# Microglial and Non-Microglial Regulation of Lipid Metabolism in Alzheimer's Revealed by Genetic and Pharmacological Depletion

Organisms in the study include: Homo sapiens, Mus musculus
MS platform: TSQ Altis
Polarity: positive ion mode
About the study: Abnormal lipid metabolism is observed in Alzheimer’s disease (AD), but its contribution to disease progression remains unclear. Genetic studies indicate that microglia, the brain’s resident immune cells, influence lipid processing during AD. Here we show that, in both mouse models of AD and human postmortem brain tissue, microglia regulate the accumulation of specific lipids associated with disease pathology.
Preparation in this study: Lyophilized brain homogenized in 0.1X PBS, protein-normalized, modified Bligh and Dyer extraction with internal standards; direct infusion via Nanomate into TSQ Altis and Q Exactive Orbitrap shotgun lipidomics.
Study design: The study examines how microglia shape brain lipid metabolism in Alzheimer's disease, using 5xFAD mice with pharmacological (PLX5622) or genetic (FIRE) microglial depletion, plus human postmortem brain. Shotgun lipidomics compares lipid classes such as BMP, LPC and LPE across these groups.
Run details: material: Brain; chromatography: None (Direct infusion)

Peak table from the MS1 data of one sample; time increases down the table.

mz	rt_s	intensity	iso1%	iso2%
958.5	26	3.1e5	-	-
692.2	26	6.9e5	-	-
666.7	26	5.1e5	-	-
545.4	26	4.9e5	-	-
667.4	26	4.5e5	-	-
637.4	26	4.2e5	-	-
619.5	26	3.8e5	-	-
536.7	26	3.7e5	-	-
579.2	27	6.9e5	-	-
578.5	27	4.0e5	-	-
522.5	27	3.6e5	-	-
897.6	27	3.5e5	-	-
584.1	27	3.4e5	-	-
570.0	27	3.3e5	-	-
867.7	27	3.2e5	-	-
561.4	27	3.2e5	-	-
581.7	27	3.2e5	-	-
714.0	27	3.2e5	-	-
732.7	28	3.9e5	-	-
590.4	28	3.7e5	-	-
727.7	28	3.5e5	-	-
837.1	28	3.4e5	-	-
866.0	28	3.2e5	-	-
554.4	28	9.6e5	-	-
556.3	28	6.3e5	-	-
557.3	28	5.9e5	-	-
596.4	28	4.7e5	-	-
923.5	28	4.1e5	-	-
706.1	28	4.1e5	-	-
865.4	28	3.9e5	-	-
583.8	28	3.8e5	-	-
535.6	28	3.5e5	-	-
534.2	28	3.4e5	-	-
717.9	28	3.2e5	-	-
553.4	29	5.8e5	-	-
934.4	29	5.4e5	-	-
933.5	29	4.4e5	-	-
599.7	29	4.2e5	-	-
899.2	29	4.0e5	-	-
645.0	29	3.4e5	-	-
697.8	29	3.2e5	-	-
861.5	29	7.0e5	-	-
636.5	29	5.2e5	-	-
803.9	29	4.5e5	-	-
882.5	29	3.5e5	-	-
690.3	30	6.7e5	-	-
860.6	30	6.0e5	-	-
592.9	30	4.3e5	-	-
734.9	30	4.1e5	-	-
748.7	30	4.0e5	-	-
883.4	30	3.5e5	-	-
985.8	30	3.2e5	-	-
521.3	30	5.1e5	-	-
522.1	30	4.0e5	-	-
619.7	30	3.6e5	-	-
900.7	30	3.4e5	-	-
656.8	30	3.2e5	-	-
747.3	31	4.6e5	-	-
566.9	31	4.3e5	-	-
605.0	31	4.0e5	-	-
650.4	31	3.7e5	-	-
660.6	31	3.7e5	-	-
801.1	31	3.7e5	-	-
631.7	31	3.7e5	-	-
541.3	31	3.5e5	-	-
805.5	31	1.2e6	-	-
630.8	31	4.1e5	-	-
672.4	31	3.2e5	-	-
677.1	32	6.9e5	-	-
572.9	32	4.6e5	-	-
550.0	32	4.0e5	-	-
924.1	32	3.9e5	-	-
619.2	32	3.9e5	-	-
559.5	32	3.8e5	-	-
982.6	32	3.7e5	-	-
646.5	32	3.7e5	-	-
981.5	32	3.7e5	-	-
898.5	32	3.6e5	-	-
551.5	32	3.6e5	-	-
899.6	32	3.4e5	-	-
905.1	32	3.4e5	-	-
935.6	32	3.4e5	-	-
953.6	32	3.3e5	-	-
714.4	32	3.2e5	-	-
913.6	32	6.4e5	-	-
574.4	32	4.9e5	-	-
555.4	32	3.6e5	-	-
901.5	32	3.5e5	-	-
618.2	32	3.4e5	-	-
915.0	32	3.4e5	-	-
874.4	32	3.2e5	-	-
661.4	33	5.2e5	-	-
621.9	33	4.2e5	-	-
534.7	33	3.7e5	-	-
608.3	33	3.6e5	-	-
867.4	33	3.5e5	-	-
625.8	33	3.4e5	-	-
540.1	33	3.4e5	-	-
564.5	33	3.4e5	-	-
646.9	33	3.3e5	-	-
858.9	33	3.2e5	-	-
690.9	33	5.5e5	-	-
829.7	33	4.2e5	-	-
697.4	33	4.0e5	-	-
703.9	33	4.0e5	-	-
828.0	33	3.7e5	-	-
536.3	33	3.5e5	-	-
884.4	33	3.5e5	-	-
537.6	33	3.4e5	-	-
886.6	33	3.3e5	-	-
834.0	33	3.2e5	-	-
659.3	33	3.2e5	-	-
764.2	34	8.2e5	-	-
651.0	34	7.3e5	-	-
666.4	34	5.0e5	62	-
665.5	34	4.2e5	-	-
653.7	34	3.7e5	-	-
754.5	34	1.6e6	-	-
755.5	34	1.3e6	-	-
756.5	34	1.0e6	-	-
510.2	34	9.0e5	-	-
745.5	34	5.0e5	-	-
689.0	34	3.6e5	-	-
927.4	34	3.5e5	-	-
720.0	34	3.2e5	-	-
579.4	35	6.0e5	-	-
580.4	35	5.7e5	-	-
578.4	35	5.2e5	-	-
759.0	35	4.4e5	-	-
626.3	35	3.8e5	-	-
566.5	35	3.8e5	-	-
925.7	35	3.6e5	-	-
727.5	35	3.5e5	-	-
873.4	35	3.4e5	-	-
875.4	35	5.8e5	-	-
655.8	35	3.8e5	-	-
587.0	35	3.8e5	-	-
690.6	35	3.3e5	-	-
966.5	35	3.3e5	-	-
889.5	36	7.8e5	-	-
597.4	36	5.0e5	-	-
512.0	36	4.7e5	-	-
581.2	36	4.5e5	-	-
888.6	36	4.2e5	-	-
914.5	36	4.2e5	-	-
594.0	36	3.9e5	-	-
601.6	36	3.7e5	-	-
950.2	36	3.4e5	-	-
603.7	36	3.2e5	-	-
828.6	36	8.7e5	84	-
901.2	36	3.8e5	-	-
606.9	36	3.7e5	-	-
622.4	36	3.4e5	-	-
887.4	36	3.3e5	-	-
611.7	36	3.2e5	-	-
762.1	37	6.1e5	67	-
703.5	37	4.7e5	-	-
706.9	37	4.2e5	-	-
533.5	37	4.2e5	-	-
637.1	37	4.1e5	-	-
609.5	37	4.0e5	-	-
881.0	37	3.2e5	-	-
613.5	38	7.7e5	-	-
974.5	38	5.7e5	57	-
615.2	38	5.4e5	-	-
747.5	38	4.6e5	-	-
973.7	38	4.3e5	-	-
877.5	38	3.9e5	-	-
904.6	38	3.7e5	-	-
603.3	38	3.7e5	-	-
608.7	38	3.5e5	-	-
690.0	38	3.5e5	-	-
655.4	38	3.4e5	-	-
871.0	38	3.2e5	-	-
957.5	38	6.4e5	70	-
617.4	38	6.2e5	-	-
606.1	38	5.2e5	-	-
955.9	38	4.9e5	74	-
955.2	38	4.5e5	-	-
577.4	38	4.0e5	-	-
863.5	38	4.0e5	-	-
706.1	38	3.9e5	-	-
900.4	38	3.7e5	-	-
960.0	38	3.6e5	-	-
602.5	38	3.4e5	-	-
847.4	39	8.1e5	-	-
658.5	39	3.6e5	-	-
718.8	39	3.3e5	-	-
714.3	39	3.3e5	-	-
708.5	39	1.2e6	58	-
711.4	39	9.0e5	-	-
707.5	39	8.4e5	-	-
710.4	39	7.8e5	-	-
896.3	39	3.4e5	-	-
645.6	40	4.3e5	-	-
785.1	40	4.3e5	65	-
915.5	40	3.8e5	-	-
821.0	40	3.7e5	-	-
917.6	40	3.7e5	-	-
825.0	40	3.3e5	-	-
839.1	40	3.2e5	-	-
923.6	40	3.2e5	-	-
519.2	40	6.7e5	-	-
519.9	40	5.2e5	-	-
521.2	40	4.3e5	45	-
627.8	40	3.3e5	-	-
512.3	41	5.9e5	-	-
949.5	41	4.1e5	-	-
559.2	41	3.9e5	-	-
728.4	41	3.9e5	-	-
881.5	41	3.6e5	-	-
884.6	41	3.6e5	-	-
616.7	41	3.5e5	-	-
900.6	41	3.3e5	-	-
596.1	41	4.6e5	-	-
620.9	41	4.5e5	59	-
623.1	41	4.0e5	-	-
605.6	41	3.2e5	-	-
966.3	41	3.2e5	-	-
805.7	42	5.2e5	-	-
633.2	42	4.1e5	-	-
763.7	42	4.1e5	-	-
535.6	42	3.6e5	-	-
859.9	42	3.3e5	-	-
899.6	42	3.2e5	-	-
533.2	42	7.0e5	-	-
535.3	42	6.1e5	-	-
665.8	42	4.5e5	-	-
726.2	42	4.0e5	-	-
534.6	42	3.9e5	-	-
643.1	42	3.7e5	-	-
658.7	42	3.3e5	-	-
654.9	42	3.2e5	-	-
582.0	43	5.8e5	-	-
691.9	43	4.3e5	-	-
578.8	43	4.2e5	-	-
983.5	43	3.7e5	-	-
715.9	43	3.5e5	-	-
504.8	43	3.3e5	-	-
920.7	43	3.2e5	-	-
686.7	43	3.2e5	-	-
676.3	43	5.1e5	-	-
637.3	43	4.6e5	-	-
573.6	43	4.3e5	-	-
898.7	43	4.2e5	-	-
582.8	43	4.1e5	-	-
987.8	43	3.8e5	-	-
591.0	43	3.4e5	-	-
621.6	43	3.4e5	-	-
527.2	43	3.3e5	-	-
970.6	43	3.2e5	-	-
644.4	44	6.2e5	-	-
553.0	44	5.0e5	-	-
961.6	44	3.8e5	-	-
586.4	44	3.5e5	-	-
888.3	44	3.4e5	-	-
667.2	44	3.4e5	-	-
875.3	44	3.2e5	-	-
996.6	44	3.2e5	-	-
828.5	44	1.4e6	61	-
643.5	44	7.4e5	-	-
613.5	44	5.6e5	-	-
644.9	44	4.9e5	-	-
597.9	44	4.7e5	-	-
533.4	44	3.9e5	-	-
612.5	44	3.6e5	-	-
536.3	44	3.4e5	-	-
668.5	44	3.3e5	-	-
605.3	45	6.2e5	-	-
602.3	45	6.1e5	-	-
636.3	45	4.5e5	-	-
732.6	45	4.0e5	-	-
593.0	45	3.9e5	-	-
556.3	45	3.9e5	-	-
569.4	45	1.9e6	60	-
568.5	45	6.8e5	-	-
932.9	45	4.4e5	94	-
587.3	45	4.0e5	-	-
649.1	45	3.7e5	-	-
647.0	45	3.6e5	-	-
883.6	45	3.6e5	-	-
648.6	45	3.6e5	-	-
525.7	45	3.3e5	-	-
688.7	46	8.2e5	-	-
689.7	46	7.4e5	-	-
687.4	46	5.9e5	-	-
686.6	46	4.2e5	-	-
831.3	46	4.2e5	-	-
719.8	46	4.0e5	-	-
715.3	46	3.8e5	-	-
515.3	46	3.7e5	-	-
707.9	46	3.3e5	-	-
697.5	46	9.0e5	-	-
698.5	46	7.8e5	-	-
539.2	46	7.4e5	-	-
699.3	46	6.2e5	-	-
545.3	46	5.3e5	-	-
819.0	46	5.0e5	-	-
624.9	46	4.6e5	-	-
566.2	46	4.6e5	-	-
712.7	46	4.0e5	-	-
511.5	46	3.8e5	-	-
663.5	46	3.7e5	-	-
560.6	46	3.7e5	-	-
559.7	46	3.5e5	-	-
964.7	46	3.3e5	-	-
541.5	46	3.3e5	-	-
918.5	46	3.2e5	-	-
579.9	47	9.1e5	55	-
631.0	47	3.4e5	-	-
674.8	47	3.3e5	-	-
585.9	47	3.2e5	-	-
600.2	47	7.5e5	-	-
601.1	47	7.4e5	-	-
920.4	47	5.5e5	-	-
707.4	47	4.6e5	-	-
634.4	47	4.4e5	-	-
922.5	47	4.3e5	67	-
912.4	47	4.0e5	-	-
709.4	47	3.8e5	-	-
622.6	47	3.5e5	-	-
653.6	47	3.5e5	-	-
612.8	47	3.4e5	-	-
852.1	47	3.4e5	-	-
604.4	47	3.3e5	-	-
734.3	48	6.0e5	-	-
593.3	48	5.8e5	-	-
551.1	48	5.6e5	-	-
589.4	48	5.1e5	-	-
833.7	48	4.3e5	-	-
878.6	48	4.0e5	-	-
527.2	48	3.9e5	-	-
538.8	48	3.8e5	-	-
515.2	48	3.7e5	-	-
895.0	48	3.2e5	-	-
909.9	48	3.2e5	-	-
611.6	48	3.2e5	-	-
677.4	48	8.6e5	65	-
752.7	48	6.6e5	-	-
553.3	48	6.4e5	-	-
860.3	48	5.5e5	-	-
573.9	48	5.3e5	-	-
537.0	48	5.1e5	-	-
676.5	48	5.0e5	-	-
550.5	48	4.5e5	-	-
901.6	48	4.2e5	-	-
727.1	48	4.1e5	-	-
829.1	48	3.9e5	-	-
937.5	48	3.5e5	-	-
585.4	48	3.4e5	-	-
520.3	48	3.4e5	-	-
629.6	48	3.2e5	-	-
651.4	49	1.8e6	43	-
706.4	49	5.7e5	64	-
928.5	49	5.4e5	-	-
650.5	49	4.7e5	-	-
511.1	49	4.4e5	-	-
516.3	49	4.0e5	-	-
601.8	49	3.5e5	-	-
588.8	49	3.3e5	-	-
825.6	49	7.9e5	-	-
826.5	49	6.8e5	54	-
726.6	49	3.9e5	-	-
633.2	49	3.7e5	-	-
887.7	49	3.2e5	-	-
661.1	50	8.5e5	-	-
868.5	50	5.9e5	-	-
867.6	50	4.8e5	-	-
570.9	50	4.3e5	-	-
664.5	50	3.7e5	-	-
667.4	50	3.5e5	-	-
876.6	50	3.5e5	-	-
517.6	50	3.5e5	-	-
659.6	50	3.4e5	-	-
945.0	50	3.3e5	-	-
712.3	50	9.8e5	-	-
713.3	50	9.3e5	-	-
803.5	50	6.0e5	-	-
730.9	50	4.5e5	-	-
678.8	50	4.2e5	-	-
533.4	50	4.1e5	-	-
672.9	50	3.9e5	-	-
674.4	50	3.9e5	-	-
649.5	50	3.7e5	-	-
626.7	50	3.6e5	-	-
507.1	50	3.5e5	-	-
663.7	50	3.3e5	-	-
721.4	51	5.2e5	-	-
536.1	51	4.6e5	-	-
526.3	51	4.4e5	-	-
602.7	51	3.5e5	-	-
617.8	51	3.5e5	-	-
981.8	51	3.5e5	-	-
554.2	51	5.2e5	-	-
745.1	51	4.7e5	-	-
737.1	51	4.3e5	-	-
851.6	51	4.0e5	-	-
545.0	51	3.7e5	-	-
541.0	51	3.5e5	-	-
583.7	51	3.4e5	-	-
